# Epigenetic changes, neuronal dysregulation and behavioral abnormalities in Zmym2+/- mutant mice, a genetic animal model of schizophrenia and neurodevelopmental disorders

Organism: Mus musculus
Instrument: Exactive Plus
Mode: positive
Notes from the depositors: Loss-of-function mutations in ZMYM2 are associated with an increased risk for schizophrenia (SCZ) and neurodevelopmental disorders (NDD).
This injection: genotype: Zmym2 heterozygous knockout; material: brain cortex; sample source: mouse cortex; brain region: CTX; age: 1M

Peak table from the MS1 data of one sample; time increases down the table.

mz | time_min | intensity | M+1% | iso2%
243.942 | 7.60 | 8.0e4 | - | -
521.382 | 7.61 | 1.2e5 | - | -
234.950 | 7.61 | 1.0e5 | - | -
530.442 | 7.61 | 7.5e4 | - | -
547.402 | 7.62 | 1.3e5 | 34 | -
578.445 | 7.62 | 2.5e5 | 31 | -
487.455 | 7.62 | 1.0e5 | - | -
569.385 | 7.63 | 7.2e5 | 35 | -
427.378 | 7.63 | 5.4e5 | - | -
491.407 | 7.63 | 1.8e5 | 31 | -
446.421 | 7.63 | 1.7e5 | 32 | -
399.383 | 7.63 | 7.8e4 | - | -
451.376 | 7.64 | 3.7e5 | 31 | -
449.360 | 7.64 | 2.4e5 | - | -
409.383 | 7.64 | 1.2e5 | - | -
429.394 | 7.64 | 1.2e5 | - | -
226.952 | 7.64 | 9.6e4 | - | -
444.420 | 7.64 | 7.6e4 | - | -
486.452 | 7.65 | 3.0e5 | - | -
428.382 | 7.65 | 1.4e5 | - | -
449.376 | 7.65 | 7.0e4 | - | -
456.404 | 7.65 | 1.4e5 | 33 | -
236.059 | 7.66 | 8.8e4 | - | -
751.571 | 7.67 | 7.1e4 | - | -
849.507 | 7.68 | 8.1e4 | - | -
889.499 | 7.69 | 3.5e5 | 59 | 19
385.274 | 7.69 | 5.4e5 | 26 | -
911.481 | 7.69 | 9.2e4 | 59 | -
867.517 | 7.69 | 1.7e5 | 62 | 19
236.083 | 7.69 | 7.3e4 | - | -
236.062 | 7.70 | 7.5e4 | - | -
411.275 | 7.71 | 1.4e5 | 29 | -
379.248 | 7.72 | 1.9e5 | 29 | -
361.327 | 7.72 | 7.9e4 | - | -
640.588 | 7.73 | 9.9e4 | - | -
288.922 | 7.73 | 9.5e4 | - | -
652.515 | 7.73 | 3.3e5 | 55 | -
860.544 | 7.74 | 2.1e5 | 51 | 22
360.324 | 7.76 | 3.1e5 | - | -
678.507 | 7.78 | 7.1e5 | 41 | 13
411.383 | 7.78 | 3.2e5 | 25 | -
428.410 | 7.78 | 1.5e5 | 28 | -
466.395 | 7.78 | 1.3e5 | - | -
474.452 | 7.78 | 9.7e4 | 32 | -
433.365 | 7.78 | 8.5e4 | - | -
507.403 | 7.81 | 1.0e5 | 36 | -
368.389 | 7.82 | 1.8e5 | - | -
675.544 | 7.83 | 2.0e5 | 44 | -
414.270 | 7.84 | 7.0e4 | - | -
444.420 | 7.87 | 1.5e5 | 35 | -
442.301 | 7.87 | 3.7e5 | - | -
697.486 | 7.89 | 1.5e5 | 47 | -
522.598 | 7.91 | 3.5e5 | 41 | -
413.266 | 7.91 | 2.2e5 | - | -
500.468 | 7.92 | 1.2e5 | - | -
748.593 | 7.93 | 7.6e4 | - | -
481.366 | 7.94 | 7.8e4 | - | -
385.235 | 7.95 | 2.3e5 | - | -
460.436 | 7.95 | 2.2e5 | 30 | -
443.409 | 7.95 | 1.5e5 | - | -
780.529 | 7.95 | 1.0e5 | 47 | -
704.523 | 7.95 | 5.8e5 | 47 | 12
963.457 | 7.96 | 1.5e5 | 108 | -
931.488 | 7.96 | 1.0e5 | - | -
941.474 | 7.97 | 3.7e5 | 113 | -
783.929 | 7.97 | 9.0e4 | 86 | -
795.422 | 7.97 | 7.9e4 | 66 | -
449.375 | 7.97 | 7.9e4 | - | -
919.494 | 7.97 | 7.2e5 | 92 | -
772.938 | 7.97 | 4.9e5 | 81 | -
936.521 | 7.97 | 2.9e5 | 106 | -
952.466 | 7.97 | 2.4e5 | 106 | -
366.140 | 7.97 | 2.2e5 | 17 | -
949.458 | 7.97 | 1.8e5 | 86 | -
960.449 | 7.97 | 1.5e5 | 88 | -
274.092 | 7.97 | 1.3e5 | - | -
805.911 | 7.97 | 8.9e4 | 73 | -
292.103 | 7.97 | 7.7e4 | - | -
510.488 | 7.97 | 7.5e4 | 34 | -
930.484 | 7.98 | 1.9e5 | 84 | -
928.007 | 7.98 | 1.8e5 | 113 | -
532.470 | 7.98 | 1.6e5 | 38 | -
454.156 | 7.98 | 8.2e4 | - | -
938.468 | 7.98 | 1.2e5 | 80 | -
794.920 | 7.98 | 1.0e5 | - | -
701.559 | 7.99 | 2.6e5 | - | -
939.003 | 7.99 | 8.2e4 | 101 | -
1002.938 | 7.99 | 7.1e4 | - | -
443.304 | 8.00 | 7.0e4 | - | -
702.563 | 8.00 | 1.1e5 | - | -
721.586 | 8.01 | 2.1e5 | 56 | -
270.978 | 8.01 | 1.1e5 | - | -
452.363 | 8.02 | 1.1e5 | - | -
654.379 | 8.02 | 9.1e4 | - | -
519.439 | 8.02 | 9.7e4 | 37 | -
479.408 | 8.03 | 1.9e5 | 33 | -
430.379 | 8.03 | 1.7e5 | 38 | -
429.373 | 8.04 | 1.4e5 | - | -
692.523 | 8.04 | 2.4e5 | 43 | 15
728.523 | 8.06 | 1.1e5 | 54 | -
723.502 | 8.07 | 1.0e5 | 38 | -
457.272 | 8.07 | 1.5e5 | - | -
800.519 | 8.07 | 1.1e5 | - | -
442.426 | 8.07 | 8.4e4 | - | -
774.609 | 8.07 | 7.2e4 | 56 | -
738.550 | 8.07 | 7.0e4 | - | -
902.495 | 8.08 | 3.5e5 | 52 | -
924.477 | 8.08 | 1.8e5 | 64 | 21
778.538 | 8.09 | 7.1e5 | 49 | 13
882.519 | 8.09 | 3.9e5 | 24 | -
719.570 | 8.09 | 2.7e5 | 44 | -
475.378 | 8.09 | 1.1e5 | 34 | -
736.492 | 8.10 | 1.7e5 | 51 | -
731.542 | 8.12 | 4.2e5 | - | -
806.544 | 8.13 | 1.8e5 | 44 | -
658.526 | 8.13 | 9.7e4 | - | -
536.504 | 8.14 | 2.9e5 | 41 | -
518.494 | 8.14 | 1.2e5 | 49 | -
726.588 | 8.14 | 1.1e5 | 55 | -
558.487 | 8.14 | 7.1e5 | 37 | 8
856.513 | 8.14 | 6.9e5 | 50 | 16
878.495 | 8.14 | 1.1e5 | 60 | -
832.513 | 8.14 | 9.2e4 | - | -
776.521 | 8.14 | 7.3e4 | 51 | -
776.233 | 8.16 | 2.4e5 | 74 | 60
668.619 | 8.17 | 1.8e5 | 43 | -
544.458 | 8.17 | 1.4e5 | 41 | -
549.413 | 8.17 | 1.2e5 | 30 | -
786.507 | 8.17 | 8.2e4 | 44 | -
828.555 | 8.17 | 7.8e4 | 51 | -
638.608 | 8.17 | 7.2e4 | 49 | -
766.539 | 8.18 | 8.0e4 | 41 | -
441.394 | 8.19 | 1.6e5 | - | -
509.505 | 8.20 | 3.7e5 | 33 | -
680.547 | 8.20 | 1.5e5 | 59 | -
302.938 | 8.21 | 1.0e5 | - | -
252.045 | 8.21 | 2.9e5 | - | -
514.483 | 8.22 | 1.1e5 | 33 | -
718.538 | 8.22 | 2.7e5 | 48 | 14
904.510 | 8.22 | 7.2e4 | - | -
882.528 | 8.23 | 4.4e5 | - | -
700.573 | 8.23 | 1.3e5 | 55 | -
722.555 | 8.24 | 5.7e5 | 43 | 13
764.565 | 8.24 | 5.1e5 | - | -
746.578 | 8.24 | 9.3e4 | - | -
742.583 | 8.24 | 1.7e5 | 44 | -
765.568 | 8.25 | 2.5e5 | - | -
455.410 | 8.25 | 1.1e5 | - | -
784.488 | 8.26 | 1.5e5 | 44 | -
576.497 | 8.26 | 1.3e5 | - | -
554.514 | 8.26 | 8.0e4 | - | -
626.216 | 8.27 | 1.7e5 | - | -
807.563 | 8.27 | 1.0e5 | - | -
627.215 | 8.28 | 1.1e5 | - | -
628.214 | 8.28 | 8.0e4 | - | -
826.536 | 8.29 | 3.5e5 | 53 | -
911.513 | 8.29 | 1.1e5 | - | -
714.505 | 8.29 | 7.8e4 | 69 | -
884.535 | 8.29 | 1.4e5 | - | -
373.248 | 8.30 | 1.1e5 | - | -
623.504 | 8.30 | 4.3e5 | 41 | -
790.490 | 8.30 | 1.0e5 | 79 | -
803.539 | 8.30 | 4.8e5 | - | -
905.514 | 8.30 | 2.6e5 | 59 | -
717.529 | 8.30 | 2.1e5 | 110 | -
804.412 | 8.30 | 1.2e5 | - | -
927.497 | 8.30 | 1.2e5 | - | -
540.160 | 8.30 | 9.4e4 | - | -
870.523 | 8.30 | 8.8e4 | - | -
365.277 | 8.30 | 8.6e4 | - | -
725.514 | 8.30 | 7.6e4 | 96 | -
840.534 | 8.31 | 4.2e5 | 57 | -
807.421 | 8.31 | 2.7e5 | 22 | -
372.746 | 8.31 | 1.9e5 | - | -
786.478 | 8.31 | 1.5e5 | 62 | -
734.570 | 8.31 | 1.3e5 | 70 | -
829.473 | 8.31 | 1.2e5 | - | -
542.478 | 8.31 | 7.5e4 | - | -
744.494 | 8.31 | 6.3e5 | 44 | 19
784.937 | 8.31 | 5.7e5 | 80 | -
729.021 | 8.31 | 4.8e5 | 19 | -
764.592 | 8.31 | 2.4e5 | 44 | -
782.463 | 8.31 | 1.2e5 | 65 | -
849.406 | 8.31 | 1.2e5 | - | -
274.092 | 8.31 | 1.1e5 | - | -
552.635 | 8.31 | 1.1e5 | - | -
761.491 | 8.31 | 9.3e4 | - | -
682.561 | 8.31 | 8.8e4 | - | -
792.918 | 8.32 | 2.9e5 | 61 | -
692.919 | 8.32 | 2.6e5 | 61 | -
764.941 | 8.32 | 1.8e5 | 100 | -
803.911 | 8.32 | 1.6e5 | - | -
882.454 | 8.32 | 1.1e5 | - | -
766.031 | 8.32 | 1.0e5 | - | -
888.516 | 8.32 | 9.7e4 | - | -
835.408 | 8.32 | 8.5e4 | - | -
850.456 | 8.32 | 7.5e4 | - | -
683.915 | 8.32 | 7.4e4 | - | -
584.451 | 8.32 | 7.1e4 | - | -
795.927 | 8.32 | 6.3e5 | 79 | -
880.483 | 8.32 | 1.2e5 | - | -
814.901 | 8.32 | 9.9e4 | 71 | -
858.501 | 8.33 | 3.6e5 | 42 | -
985.528 | 8.33 | 2.1e5 | 46 | -
760.489 | 8.33 | 1.5e5 | - | -
434.275 | 8.33 | 1.3e5 | - | -
292.103 | 8.33 | 9.0e4 | - | -
968.539 | 8.33 | 7.1e4 | - | -
806.919 | 8.33 | 3.3e5 | 45 | -
766.579 | 8.33 | 2.1e5 | 42 | -
816.509 | 8.33 | 1.0e5 | - | -
793.923 | 8.33 | 9.1e4 | - | -
776.581 | 8.33 | 9.0e4 | 59 | -
849.909 | 8.33 | 8.2e4 | - | -
786.441 | 8.33 | 7.8e4 | - | -
815.033 | 8.33 | 7.3e4 | 128 | -
792.553 | 8.34 | 6.0e5 | 55 | 15
744.598 | 8.34 | 5.4e5 | 51 | 16
824.555 | 8.34 | 4.1e5 | 40 | -
810.522 | 8.34 | 2.6e5 | - | -
716.227 | 8.34 | 1.5e5 | 74 | 53
868.520 | 8.34 | 1.4e5 | - | -
852.479 | 8.34 | 1.1e5 | 73 | -
830.495 | 8.34 | 2.2e5 | 78 | -
428.373 | 8.34 | 1.0e5 | - | -
811.535 | 8.34 | 9.4e4 | - | -
580.494 | 8.34 | 7.4e4 | - | -
553.423 | 8.35 | 2.3e5 | 36 | -
750.506 | 8.35 | 1.2e5 | - | -
741.530 | 8.35 | 1.2e5 | 63 | -
816.007 | 8.35 | 8.9e4 | - | -
332.288 | 8.35 | 7.1e4 | - | -
887.513 | 8.35 | 2.2e5 | - | -
812.545 | 8.35 | 1.2e5 | - | -
727.038 | 8.35 | 1.0e5 | - | -
966.471 | 8.35 | 7.6e4 | - | -
371.265 | 8.35 | 7.6e4 | - | -
869.523 | 8.35 | 7.5e4 | - | -
369.351 | 8.36 | 3.0e5 | 25 | -
562.519 | 8.36 | 9.1e4 | - | -
578.441 | 8.36 | 2.0e5 | - | -
745.557 | 8.36 | 1.6e5 | - | -
752.519 | 8.36 | 1.2e5 | - | -
497.397 | 8.36 | 1.0e5 | - | -
506.457 | 8.36 | 8.2e4 | - | -
903.999 | 8.36 | 7.6e4 | - | -
547.399 | 8.37 | 6.8e5 | 37 | 9
897.480 | 8.37 | 3.3e5 | 48 | -
988.475 | 8.37 | 2.0e5 | 43 | -
639.495 | 8.37 | 1.5e5 | - | -
890.575 | 8.37 | 9.6e4 | - | -
575.503 | 8.37 | 9.1e4 | - | -
900.486 | 8.37 | 7.3e4 | - | -
569.382 | 8.37 | 3.5e5 | 33 | -
492.441 | 8.37 | 1.7e5 | 39 | -
965.465 | 8.37 | 9.0e4 | - | -
903.496 | 8.38 | 7.3e5 | 51 | -
585.356 | 8.38 | 7.7e4 | - | -
530.478 | 8.38 | 7.6e4 | - | -
760.514 | 8.38 | 1.6e5 | 60 | -
245.132 | 8.38 | 1.2e5 | - | -
736.582 | 8.38 | 9.3e4 | - | -
982.457 | 8.38 | 8.8e4 | - | -
579.445 | 8.38 | 8.6e4 | - | -
892.525 | 8.38 | 7.8e4 | - | -
900.990 | 8.38 | 7.3e4 | - | -
852.552 | 8.39 | 4.8e5 | - | -
744.553 | 8.39 | 4.0e5 | - | -
961.528 | 8.39 | 2.7e5 | 59 | 19
439.414 | 8.39 | 2.0e5 | - | -
535.434 | 8.39 | 1.8e5 | - | -
678.543 | 8.39 | 1.0e5 | - | -
764.543 | 8.39 | 9.5e4 | - | -
502.483 | 8.39 | 9.2e4 | - | -
899.485 | 8.39 | 7.8e4 | - | -
938.532 | 8.39 | 7.3e4 | - | -
834.503 | 8.39 | 2.9e5 | - | -
493.423 | 8.39 | 2.1e5 | - | -
720.562 | 8.40 | 6.5e5 | 50 | 12
853.555 | 8.40 | 2.5e5 | - | -
285.242 | 8.40 | 1.1e5 | - | -
832.575 | 8.40 | 5.2e5 | 24 | -
726.588 | 8.40 | 3.1e5 | 50 | -
835.506 | 8.40 | 1.4e5 | - | -
394.295 | 8.40 | 1.4e5 | - | -
937.530 | 8.40 | 1.1e5 | - | -
856.486 | 8.40 | 1.1e5 | - | -
456.441 | 8.40 | 1.1e5 | - | -
523.472 | 8.40 | 1.1e5 | - | -
741.491 | 8.41 | 2.6e5 | 36 | 17
810.501 | 8.41 | 1.8e5 | 51 | -
724.570 | 8.41 | 9.6e4 | - | -
759.564 | 8.41 | 7.4e4 | - | -
450.358 | 8.41 | 5.9e5 | 31 | -
832.486 | 8.41 | 7.6e4 | - | -
784.512 | 8.42 | 4.9e5 | 47 | -
778.535 | 8.42 | 2.6e5 | 49 | -
863.515 | 8.42 | 7.9e4 | - | -
793.500 | 8.43 | 2.5e5 | 51 | -
788.547 | 8.43 | 4.7e5 | 57 | -
758.561 | 8.43 | 2.9e5 | - | -
764.559 | 8.43 | 2.1e5 | 54 | -
815.479 | 8.43 | 9.6e4 | - | -
602.513 | 8.43 | 9.5e4 | - | -
339.289 | 8.43 | 7.7e4 | - | -
784.574 | 8.44 | 2.9e5 | 26 | -
425.399 | 8.44 | 2.3e5 | 28 | -
477.370 | 8.44 | 1.5e5 | - | -
806.493 | 8.44 | 9.6e4 | - | -
927.580 | 8.45 | 7.1e4 | - | -
817.510 | 8.45 | 1.2e5 | - | -
908.467 | 8.45 | 1.1e5 | - | -
867.552 | 8.46 | 2.4e5 | - | -
756.038 | 8.46 | 1.8e5 | - | -
855.487 | 8.46 | 1.7e5 | - | -
792.043 | 8.46 | 1.6e5 | - | -
751.588 | 8.46 | 1.2e5 | - | -
523.519 | 8.46 | 9.4e4 | - | -
483.441 | 8.46 | 7.3e4 | - | -
804.041 | 8.46 | 7.1e4 | - | -
385.754 | 8.47 | 2.7e5 | 52 | -
812.492 | 8.47 | 1.8e5 | - | -
876.472 | 8.47 | 1.2e5 | - | -
833.493 | 8.47 | 1.1e5 | - | -
814.498 | 8.47 | 1.1e5 | - | -
591.379 | 8.47 | 1.1e5 | - | -
290.296 | 8.47 | 8.7e4 | - | -
474.452 | 8.47 | 8.6e4 | - | -
244.460 | 8.47 | 8.4e4 | - | -
654.529 | 8.47 | 7.4e4 | - | -
790.606 | 8.47 | 4.2e5 | 61 | -
816.509 | 8.47 | 1.8e5 | - | -
577.478 | 8.47 | 1.1e5 | - | -
649.518 | 8.47 | 9.3e4 | - | -
868.554 | 8.47 | 7.1e4 | - | -
866.550 | 8.47 | 4.3e5 | - | -
744.046 | 8.47 | 4.1e5 | - | -
926.574 | 8.47 | 1.2e5 | - | -
881.587 | 8.47 | 1.0e5 | - | -
790.550 | 8.47 | 1.0e5 | - | -
657.234 | 8.47 | 9.6e4 | - | -
712.489 | 8.47 | 9.4e4 | - | -
332.316 | 8.47 | 9.4e4 | - | -
469.425 | 8.47 | 8.5e4 | - | -
844.525 | 8.48 | 8.1e4 | - | -
292.102 | 8.48 | 7.5e4 | - | -
327.008 | 8.48 | 7.5e4 | - | -
576.475 | 8.48 | 2.4e5 | - | -
878.491 | 8.48 | 2.3e5 | 61 | -
430.389 | 8.48 | 1.1e5 | - | -
776.581 | 8.48 | 9.7e4 | - | -
679.510 | 8.48 | 7.6e4 | - | -
570.436 | 8.48 | 7.1e4 | - | -
750.584 | 8.49 | 3.9e5 | - | -
710.592 | 8.49 | 3.7e5 | 45 | -
857.512 | 8.49 | 3.7e5 | 35 | -
852.520 | 8.49 | 2.7e5 | 41 | -
819.572 | 8.49 | 2.2e5 | - | -
1098.013 | 8.49 | 1.8e5 | 62 | -
846.510 | 8.49 | 1.5e5 | - | -
776.520 | 8.49 | 1.5e5 | - | -
773.584 | 8.49 | 1.4e5 | 46 | -
692.513 | 8.49 | 1.2e5 | - | -
752.028 | 8.49 | 1.2e5 | - | -
873.477 | 8.49 | 1.2e5 | - | -
839.014 | 8.49 | 1.1e5 | - | -
528.498 | 8.49 | 1.1e5 | - | -
909.473 | 8.49 | 9.9e4 | - | -
884.497 | 8.49 | 9.7e4 | - | -
760.586 | 8.50 | 2.3e5 | 39 | -
470.384 | 8.50 | 1.2e5 | - | -
554.441 | 8.50 | 7.6e4 | - | -
400.341 | 8.50 | 7.5e4 | - | -
856.510 | 8.50 | 6.8e5 | - | -
880.515 | 8.50 | 8.5e4 | - | -
933.508 | 8.50 | 8.1e4 | - | -
511.435 | 8.50 | 7.7e4 | - | -
361.222 | 8.50 | 7.4e4 | - | -
753.052 | 8.51 | 3.4e5 | 53 | -
778.594 | 8.51 | 2.9e5 | 52 | -
774.953 | 8.51 | 1.2e5 | - | -
931.518 | 8.51 | 9.6e4 | - | -
500.394 | 8.51 | 9.5e4 | - | -
486.415 | 8.51 | 8.9e4 | - | -
424.363 | 8.51 | 8.7e4 | - | -
456.368 | 8.51 | 8.3e4 | - | -
767.545 | 8.51 | 2.3e5 | - | -
1014.490 | 8.51 | 1.4e5 | - | -
842.022 | 8.51 | 1.3e5 | 154 | -
414.357 | 8.51 | 9.9e4 | - | -
509.456 | 8.51 | 8.1e4 | - | -
286.274 | 8.51 | 7.8e4 | - | -
331.340 | 8.51 | 7.7e4 | - | -
582.472 | 8.51 | 1.1e5 | - | -
355.284 | 8.51 | 8.6e4 | - | -
742.062 | 8.51 | 8.2e4 | - | -
297.279 | 8.51 | 7.1e4 | - | -
923.496 | 8.52 | 2.2e5 | 64 | -
344.227 | 8.52 | 9.3e4 | - | -
561.449 | 8.52 | 7.9e4 | - | -
